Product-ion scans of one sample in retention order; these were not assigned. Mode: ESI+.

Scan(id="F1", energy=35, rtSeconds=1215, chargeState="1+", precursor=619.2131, mz=np.array([303.232, 325.118, 367.211, 437.197, 457.259, 465.249, 480.456, 481.257, 482.412, 488.163, 489.208, 497.416, 500.912, 527.673, 538.229, 551.774, 553.496, 554.451, 559.095, 565.280, 569.801, 574.719, 583.222, 587.173, 591.312, 601.230, 602.153, 610.379]), intensity=np.array([9, 8, 9, 13, 14, 24, 6, 13, 27, 22, 43, 8, 7, 6, 19, 39, 11, 13, 12, 16, 7, 6, 17, 17, 6, 100, 17, 10]))

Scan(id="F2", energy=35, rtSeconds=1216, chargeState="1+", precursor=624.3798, mz=np.array([273.272, 426.314, 435.220, 444.306, 606.309]), intensity=np.array([11, 2, 13, 6, 100]))

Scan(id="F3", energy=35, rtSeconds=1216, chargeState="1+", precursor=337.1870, mz=np.array([129.012, 146.136, 147.019, 175.105, 177.036, 185.081, 189.964, 194.035, 197.251, 219.150, 224.076, 224.972, 251.142, 261.082, 264.237, 277.057, 281.173, 286.876, 293.715, 301.158, 309.164, 314.661, 318.198, 319.149, 320.337, 322.084, 328.740]), intensity=np.array([2, 6, 4, 3, 11, 7, 16, 13, 8, 5, 4, 2, 13, 7, 8, 4, 3, 8, 18, 7, 40, 17, 6, 100, 6, 8, 20]))

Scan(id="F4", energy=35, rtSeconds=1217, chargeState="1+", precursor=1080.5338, mz=np.array([396.763, 414.266, 426.515, 444.361, 462.238, 540.576, 576.293, 606.290, 624.374, 762.163, 768.332, 771.232, 786.121, 843.318, 852.288, 864.525, 872.410, 900.308, 912.262, 918.285, 930.125, 948.266, 981.167, 990.347, 999.362, 1020.467, 1049.797, 1062.393]), intensity=np.array([3, 16, 3, 30, 43, 3, 9, 25, 29, 5, 8, 9, 6, 20, 15, 4, 2, 8, 4, 11, 4, 8, 2, 3, 7, 3, 3, 100]))

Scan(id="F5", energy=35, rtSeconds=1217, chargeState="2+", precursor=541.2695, mz=np.array([482.210, 491.338, 497.748, 498.402, 509.778, 525.727, 583.015, 680.125, 736.568, 737.434]), intensity=np.array([3, 13, 3, 2, 10, 10, 2, 4, 100, 10]))

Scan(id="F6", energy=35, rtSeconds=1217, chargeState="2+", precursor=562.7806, mz=np.array([255.229, 256.337, 273.219, 274.203, 307.367, 357.534, 400.114, 425.337, 432.233, 436.240, 475.198, 475.999, 484.019, 512.690, 531.506, 533.343, 534.158, 544.248, 545.244, 549.126, 550.742, 580.090, 583.301, 650.319, 695.326, 713.432, 725.871, 856.519]), intensity=np.array([13, 37, 12, 15, 15, 11, 25, 11, 19, 12, 47, 16, 13, 12, 22, 100, 31, 67, 14, 17, 9, 10, 9, 17, 9, 11, 9, 13]))

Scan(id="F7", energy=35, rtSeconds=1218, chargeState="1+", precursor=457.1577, mz=np.array([177.186, 200.244, 247.285, 252.874, 263.246, 270.245, 285.168, 295.194, 298.875, 313.083, 328.167, 344.369, 347.115, 358.429, 379.327, 413.482, 415.324, 421.236, 439.186]), intensity=np.array([14, 17, 5, 16, 31, 15, 17, 100, 23, 37, 16, 64, 7, 37, 5, 16, 16, 14, 34]))

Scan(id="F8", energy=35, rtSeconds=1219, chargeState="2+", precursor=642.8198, mz=np.array([195.204, 394.360, 398.320, 412.279, 429.453, 430.284, 431.310, 448.415, 462.230, 478.224, 480.078, 550.684, 552.707, 560.381, 561.257, 562.288, 564.725, 569.087, 597.916, 605.895, 606.618, 610.256, 611.283, 614.266, 615.126, 624.265, 625.310, 744.213]), intensity=np.array([10, 24, 12, 8, 27, 54, 15, 16, 10, 9, 9, 8, 9, 8, 9, 8, 8, 8, 23, 14, 13, 12, 8, 51, 8, 89, 100, 7]))

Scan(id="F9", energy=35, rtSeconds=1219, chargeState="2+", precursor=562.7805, mz=np.array([255.564, 382.125, 399.499, 400.236, 408.110, 415.210, 425.073, 436.296, 447.094, 449.413, 466.340, 475.354, 503.300, 513.199, 531.620, 533.501, 534.341, 544.290, 549.037, 553.472, 579.416, 580.338, 799.281, 856.447, 858.390, 863.447, 896.443, 919.396]), intensity=np.array([18, 21, 28, 60, 14, 12, 14, 16, 14, 16, 21, 50, 28, 32, 33, 100, 13, 83, 18, 23, 15, 21, 12, 22, 16, 13, 16, 16]))

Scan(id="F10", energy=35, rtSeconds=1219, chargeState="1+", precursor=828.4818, mz=np.array([545.306, 574.449, 592.455, 648.422, 666.357, 754.420, 768.303, 810.451]), intensity=np.array([2, 8, 7, 4, 3, 100, 20, 3]))

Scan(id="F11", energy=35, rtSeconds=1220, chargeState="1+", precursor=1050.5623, mz=np.array([414.389, 432.387, 576.363, 594.221, 900.476, 918.474, 1014.605, 1032.408]), intensity=np.array([7, 7, 7, 3, 3, 3, 3, 100]))

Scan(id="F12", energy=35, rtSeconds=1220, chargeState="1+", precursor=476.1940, mz=np.array([177.137, 296.967, 308.186, 314.285, 416.348, 426.467, 432.208, 440.297, 458.356]), intensity=np.array([12, 2, 3, 100, 2, 2, 2, 4, 10]))

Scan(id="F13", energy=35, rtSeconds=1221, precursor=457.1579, mz=np.array([145.113, 163.098, 165.167, 200.978, 206.168, 249.038, 250.256, 257.133, 276.126, 281.316, 295.057, 313.286, 323.078, 325.132, 328.054, 357.166, 366.133, 366.741, 375.251, 395.860, 396.778, 397.434, 405.273, 406.711, 409.292, 439.402, 440.456, 442.944]), intensity=np.array([16, 40, 14, 11, 27, 13, 25, 24, 10, 62, 85, 33, 19, 14, 20, 29, 12, 8, 15, 79, 61, 88, 28, 12, 16, 11, 15, 100]))

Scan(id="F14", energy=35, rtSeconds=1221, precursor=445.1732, mz=np.array([134.965, 150.197, 156.083, 161.194, 163.184, 173.197, 234.959, 255.165, 256.291, 269.082, 271.258, 273.319, 283.158, 286.290, 287.175, 291.249, 311.187, 326.304, 340.269, 354.754, 384.428, 399.229, 409.043, 416.191, 418.427, 426.273, 427.194, 436.295]), intensity=np.array([8, 14, 14, 18, 14, 14, 35, 36, 12, 25, 39, 41, 27, 10, 23, 16, 13, 8, 16, 28, 20, 32, 12, 15, 24, 49, 100, 17]))

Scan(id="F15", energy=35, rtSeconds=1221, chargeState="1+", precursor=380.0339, mz=np.array([311.962]), intensity=np.array([100]))

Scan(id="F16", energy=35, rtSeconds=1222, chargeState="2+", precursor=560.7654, mz=np.array([161.033, 254.726, 255.367, 273.196, 294.032, 380.253, 381.442, 397.655, 398.400, 399.483, 421.465, 424.906, 429.871, 435.095, 445.390, 453.369, 463.110, 472.033, 494.121, 500.156, 514.252, 539.111, 540.407, 542.295, 551.470, 580.063, 681.302, 699.422]), intensity=np.array([5, 6, 14, 5, 5, 9, 11, 15, 100, 9, 5, 5, 5, 6, 5, 5, 5, 5, 7, 4, 33, 5, 5, 21, 14, 7, 6, 6]))

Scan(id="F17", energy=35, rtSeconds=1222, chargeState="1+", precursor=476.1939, mz=np.array([158.095, 196.230, 203.185, 213.228, 282.031, 299.888, 308.044, 314.248, 329.030, 340.423, 356.280, 372.233, 389.785, 391.358, 394.812, 398.248, 405.884, 411.186, 416.359, 430.116, 439.940, 444.191, 448.304, 454.323, 458.413, 459.430, 464.448, 466.200]), intensity=np.array([7, 3, 6, 14, 3, 5, 6, 100, 7, 3, 8, 13, 24, 36, 6, 3, 12, 7, 10, 4, 6, 8, 24, 40, 18, 7, 20, 5]))

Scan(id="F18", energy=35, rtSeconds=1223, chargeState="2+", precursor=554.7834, mz=np.array([230.251, 303.240, 374.517, 392.242, 393.385, 399.073, 407.427, 446.017, 452.367, 482.458, 526.253, 536.204, 537.516, 538.547, 540.920, 542.730, 548.223, 552.294, 576.317, 631.099, 632.762, 633.563, 677.059, 691.314, 692.051, 694.245, 702.310, 703.337]), intensity=np.array([68, 29, 34, 47, 29, 24, 27, 42, 47, 24, 31, 62, 38, 74, 33, 50, 69, 47, 44, 49, 52, 31, 80, 100, 86, 27, 32, 49]))

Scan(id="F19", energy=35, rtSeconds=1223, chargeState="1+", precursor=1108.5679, mz=np.array([410.301, 411.407, 428.398, 429.377, 591.440, 1029.551, 1030.563, 1046.684, 1047.492, 1048.464, 1072.399, 1089.534, 1090.499]), intensity=np.array([3, 3, 3, 2, 2, 6, 5, 11, 100, 86, 3, 10, 80]))

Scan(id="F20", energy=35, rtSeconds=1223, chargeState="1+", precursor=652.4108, mz=np.array([544.329, 545.356, 573.582, 574.404, 590.563, 591.520, 592.434, 605.330, 634.324]), intensity=np.array([3, 5, 5, 13, 10, 67, 81, 4, 100]))

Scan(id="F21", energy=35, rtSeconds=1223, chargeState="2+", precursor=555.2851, mz=np.array([176.281, 197.433, 286.471, 346.346, 363.294, 364.050, 365.385, 374.159, 375.112, 393.441, 394.428, 406.937, 423.273, 425.980, 432.063, 447.604, 467.840, 489.487, 495.948, 500.430, 501.394, 519.276, 519.971, 538.203, 600.446, 619.513, 677.385, 692.353]), intensity=np.array([8, 9, 9, 8, 20, 8, 10, 12, 16, 15, 36, 13, 12, 37, 12, 9, 42, 17, 22, 21, 9, 10, 12, 100, 8, 9, 8, 39]))

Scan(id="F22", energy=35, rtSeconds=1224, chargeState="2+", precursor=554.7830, mz=np.array([303.255, 379.465, 391.868, 392.755, 393.687, 452.618, 454.805, 461.624, 468.763, 473.178, 490.475, 500.029, 510.761, 528.722, 532.673, 534.167, 536.340, 538.421, 542.187, 547.877, 548.658, 576.271, 678.247, 691.130, 694.094, 701.202, 702.154, 748.035]), intensity=np.array([38, 30, 54, 55, 31, 39, 36, 39, 66, 25, 68, 46, 35, 25, 34, 100, 69, 88, 26, 44, 23, 34, 25, 26, 26, 35, 29, 33]))

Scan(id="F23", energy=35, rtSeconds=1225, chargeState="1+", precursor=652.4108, mz=np.array([544.329, 545.272, 573.431, 574.473, 591.271, 592.381, 605.125, 633.413, 634.383]), intensity=np.array([4, 6, 5, 14, 69, 100, 2, 9, 48]))

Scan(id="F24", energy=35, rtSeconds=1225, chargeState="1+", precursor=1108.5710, mz=np.array([429.328, 1029.067, 1029.868, 1030.577, 1046.639, 1047.474, 1048.475, 1072.496, 1090.329]), intensity=np.array([3, 2, 3, 7, 5, 55, 100, 3, 57]))

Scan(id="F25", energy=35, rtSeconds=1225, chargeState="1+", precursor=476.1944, mz=np.array([177.131, 178.945, 190.170, 241.925, 253.318, 285.228, 296.213, 299.896, 314.163, 332.184, 337.025, 340.106, 344.359, 395.091, 396.011, 402.224, 411.946, 423.302, 428.217, 440.382, 446.156, 448.857, 450.271, 458.483, 466.756, 467.968]), intensity=np.array([15, 23, 12, 14, 16, 16, 16, 17, 46, 13, 4, 13, 17, 100, 28, 21, 31, 10, 7, 17, 13, 69, 19, 43, 80, 36]))

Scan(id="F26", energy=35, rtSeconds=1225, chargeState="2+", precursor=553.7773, mz=np.array([307.090, 392.450, 457.515, 462.646, 498.867, 504.630, 533.674, 535.338, 536.001, 538.156, 542.026, 547.489, 548.112, 575.266, 576.251, 583.269, 622.059, 631.817, 632.535, 637.132, 639.008, 676.188, 682.028, 690.468, 691.355, 702.145, 724.299, 747.057]), intensity=np.array([14, 22, 25, 16, 27, 16, 54, 22, 15, 17, 43, 13, 24, 14, 14, 23, 20, 36, 16, 14, 14, 19, 17, 100, 26, 17, 13, 28]))

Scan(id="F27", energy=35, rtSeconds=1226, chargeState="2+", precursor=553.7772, mz=np.array([425.890, 451.494, 457.048, 480.835, 519.738, 528.048, 528.699, 530.179, 532.961, 533.987, 535.377, 538.354, 541.840, 575.451, 607.821, 622.111, 630.676, 632.063, 668.415, 676.340, 677.152, 681.497, 690.679, 691.440, 701.604, 733.169, 747.153, 748.653]), intensity=np.array([14, 27, 26, 12, 12, 11, 13, 15, 13, 24, 15, 24, 23, 16, 12, 19, 10, 81, 13, 20, 12, 17, 100, 27, 28, 26, 12, 12]))

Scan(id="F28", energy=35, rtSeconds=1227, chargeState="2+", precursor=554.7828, mz=np.array([383.180, 392.387, 426.424, 458.047, 469.111, 475.373, 489.901, 500.376, 514.809, 518.118, 520.077, 526.275, 530.358, 532.618, 534.020, 536.167, 537.364, 538.346, 539.308, 548.513, 576.588, 632.933, 678.307, 683.568, 691.342, 733.879, 734.591, 747.748]), intensity=np.array([19, 92, 25, 22, 26, 20, 18, 36, 19, 31, 30, 17, 19, 20, 66, 35, 23, 57, 33, 17, 54, 49, 26, 42, 43, 100, 19, 29]))

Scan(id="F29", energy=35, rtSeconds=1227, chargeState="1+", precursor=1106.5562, mz=np.array([410.334, 428.362, 572.393, 590.393, 1028.403, 1046.431, 1088.510]), intensity=np.array([3, 3, 2, 2, 8, 100, 9]))

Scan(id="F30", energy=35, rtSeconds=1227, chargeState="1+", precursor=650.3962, mz=np.array([543.384, 572.353, 590.349, 632.433]), intensity=np.array([4, 10, 100, 7]))

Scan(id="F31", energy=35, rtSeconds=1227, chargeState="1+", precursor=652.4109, mz=np.array([545.315, 574.422, 592.336, 634.343]), intensity=np.array([6, 10, 100, 13]))

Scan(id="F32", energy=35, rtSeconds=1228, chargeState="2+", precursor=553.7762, mz=np.array([336.224, 446.630, 451.420, 461.053, 489.620, 490.423, 504.454, 519.615, 527.869, 529.768, 533.510, 535.023, 536.164, 541.970, 544.161, 544.807, 547.513, 575.297, 630.838, 632.278, 676.378, 677.142, 680.796, 682.016, 690.432, 691.544, 701.705, 738.881]), intensity=np.array([16, 15, 18, 14, 31, 23, 31, 15, 19, 36, 39, 16, 24, 92, 19, 36, 47, 53, 17, 64, 46, 26, 17, 14, 100, 21, 36, 26]))

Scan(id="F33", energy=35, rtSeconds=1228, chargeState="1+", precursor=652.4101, mz=np.array([545.267, 574.343, 592.397, 634.340]), intensity=np.array([6, 12, 100, 10]))

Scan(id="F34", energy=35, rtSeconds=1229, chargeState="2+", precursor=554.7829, mz=np.array([365.196, 392.345, 421.031, 425.977, 457.487, 490.606, 500.258, 519.035, 522.499, 528.573, 530.474, 534.057, 535.642, 536.307, 538.251, 542.620, 548.112, 602.816, 622.707, 632.785, 664.302, 690.309, 691.295, 702.892, 728.095, 749.720, 821.981, 822.646]), intensity=np.array([20, 22, 19, 19, 21, 23, 29, 30, 18, 29, 18, 25, 36, 61, 59, 100, 36, 18, 23, 67, 18, 22, 53, 21, 27, 49, 20, 18]))

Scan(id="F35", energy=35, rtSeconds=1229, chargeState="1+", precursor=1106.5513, mz=np.array([410.439, 428.394, 590.423, 1028.545, 1046.463, 1088.425]), intensity=np.array([3, 4, 2, 6, 100, 9]))

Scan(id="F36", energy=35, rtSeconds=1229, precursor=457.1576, mz=np.array([145.032, 162.104, 175.112, 198.918, 202.968, 211.075, 258.875, 267.131, 285.989, 294.818, 299.117, 311.294, 324.933, 359.299, 367.277, 376.049, 393.390, 411.138, 413.402, 415.219, 422.360, 426.167, 427.229, 429.394, 436.188, 439.123, 440.415]), intensity=np.array([7, 3, 5, 5, 3, 3, 7, 26, 4, 39, 40, 3, 21, 9, 11, 8, 18, 9, 6, 6, 4, 4, 4, 3, 16, 100, 11]))

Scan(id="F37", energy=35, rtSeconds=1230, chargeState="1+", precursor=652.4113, mz=np.array([545.382, 574.451, 592.349, 634.360]), intensity=np.array([6, 11, 100, 10]))

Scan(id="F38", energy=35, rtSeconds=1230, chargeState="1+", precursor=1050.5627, mz=np.array([414.370, 432.433, 576.411, 594.526, 900.416, 918.403, 1032.481]), intensity=np.array([9, 4, 7, 4, 2, 3, 100]))

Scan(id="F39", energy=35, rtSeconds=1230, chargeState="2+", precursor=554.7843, mz=np.array([320.312, 383.140, 426.650, 452.000, 453.659, 467.262, 481.933, 503.580, 520.505, 529.018, 532.074, 533.237, 533.982, 536.270, 537.218, 538.226, 548.441, 575.866, 611.263, 614.048, 630.596, 633.071, 641.015, 668.856, 682.467, 691.259, 702.074, 733.890]), intensity=np.array([16, 21, 20, 18, 25, 22, 36, 28, 44, 21, 18, 15, 27, 100, 16, 34, 20, 27, 19, 15, 17, 64, 24, 22, 35, 69, 26, 71]))

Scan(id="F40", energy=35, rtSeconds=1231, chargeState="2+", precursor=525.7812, mz=np.array([236.325, 253.266, 259.276, 268.977, 271.000, 307.197, 315.500, 342.127, 344.109, 362.095, 364.739, 387.862, 396.249, 404.157, 409.566, 438.204, 446.057, 459.717, 479.186, 481.470, 491.350, 495.250, 507.147, 508.156, 509.594, 596.748, 871.237, 1030.546]), intensity=np.array([22, 17, 14, 14, 39, 15, 25, 12, 14, 22, 44, 34, 23, 100, 63, 16, 13, 19, 13, 32, 20, 22, 50, 28, 65, 24, 21, 27]))

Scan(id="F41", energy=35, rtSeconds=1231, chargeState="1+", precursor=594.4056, mz=np.array([435.287, 576.421, 577.349]), intensity=np.array([3, 100, 8]))

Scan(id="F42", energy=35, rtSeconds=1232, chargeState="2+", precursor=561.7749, mz=np.array([255.250, 256.248, 273.324, 381.283, 398.424, 399.418, 400.475, 435.154, 484.022, 543.159, 544.378]), intensity=np.array([18, 8, 7, 7, 31, 100, 17, 6, 3, 4, 3]))

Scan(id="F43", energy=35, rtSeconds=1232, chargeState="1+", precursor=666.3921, mz=np.array([273.266, 577.241, 606.313, 648.432]), intensity=np.array([2, 3, 100, 9]))

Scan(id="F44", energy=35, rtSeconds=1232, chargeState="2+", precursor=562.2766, mz=np.array([162.194, 255.193, 256.241, 273.306, 274.128, 380.412, 381.483, 398.396, 399.387, 400.459, 538.538, 541.713, 544.362, 548.609]), intensity=np.array([2, 6, 15, 3, 2, 4, 6, 23, 100, 33, 2, 2, 5, 2]))

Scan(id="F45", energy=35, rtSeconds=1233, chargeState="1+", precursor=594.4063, mz=np.array([435.280, 576.436, 577.248]), intensity=np.array([3, 100, 7]))

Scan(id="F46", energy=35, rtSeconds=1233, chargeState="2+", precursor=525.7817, mz=np.array([239.299, 241.169, 282.195, 290.297, 307.317, 308.192, 314.054, 331.066, 343.293, 363.971, 384.241, 387.688, 435.402, 465.019, 481.210, 487.273, 489.092, 495.068, 496.227, 503.949, 505.926, 509.281, 544.216, 566.855, 660.075, 663.647, 681.253, 827.700]), intensity=np.array([35, 11, 12, 34, 56, 17, 25, 35, 32, 72, 26, 100, 35, 30, 35, 14, 27, 16, 72, 15, 46, 18, 16, 58, 24, 54, 73, 18]))

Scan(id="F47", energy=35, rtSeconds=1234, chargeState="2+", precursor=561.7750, mz=np.array([255.235, 256.263, 273.298, 380.423, 381.479, 382.486, 398.383, 399.370, 400.453, 435.354]), intensity=np.array([15, 11, 3, 4, 6, 3, 25, 100, 17, 3]))

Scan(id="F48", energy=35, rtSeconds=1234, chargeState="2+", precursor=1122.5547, mz=np.array([415.296, 426.376, 444.299, 486.384, 504.328, 606.289, 666.408, 768.345, 900.519, 930.383, 972.442, 990.349, 1062.443, 1104.439]), intensity=np.array([2, 6, 29, 3, 5, 11, 3, 2, 3, 12, 4, 4, 100, 22]))

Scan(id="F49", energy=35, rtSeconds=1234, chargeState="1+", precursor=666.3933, mz=np.array([577.324, 606.337, 648.333]), intensity=np.array([3, 100, 10]))

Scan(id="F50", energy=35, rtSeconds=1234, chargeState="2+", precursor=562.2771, mz=np.array([255.188, 256.281, 257.127, 273.228, 274.271, 380.399, 381.604, 398.395, 399.387, 400.463, 436.314, 475.513]), intensity=np.array([16, 14, 3, 2, 3, 4, 6, 23, 100, 26, 2, 2]))

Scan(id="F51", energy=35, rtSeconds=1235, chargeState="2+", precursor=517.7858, mz=np.array([160.971, 177.257, 198.118, 226.021, 254.779, 257.088, 259.042, 268.494, 272.218, 292.008, 293.308, 313.218, 325.098, 337.235, 355.457, 356.376, 364.032, 389.170, 394.966, 427.934, 444.210, 458.190, 461.489, 464.340, 477.497, 499.302, 500.483, 503.419]), intensity=np.array([13, 6, 7, 26, 7, 21, 6, 7, 8, 7, 33, 10, 10, 6, 16, 28, 6, 6, 18, 18, 7, 9, 7, 10, 14, 100, 21, 8]))

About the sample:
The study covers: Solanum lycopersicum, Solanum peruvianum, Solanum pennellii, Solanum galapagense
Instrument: LTQ-FT (Thermo Fisher Scientific)
This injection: tissue: fruit; organism: Solanum peruvianum; cultivar: LA3858
Dataset: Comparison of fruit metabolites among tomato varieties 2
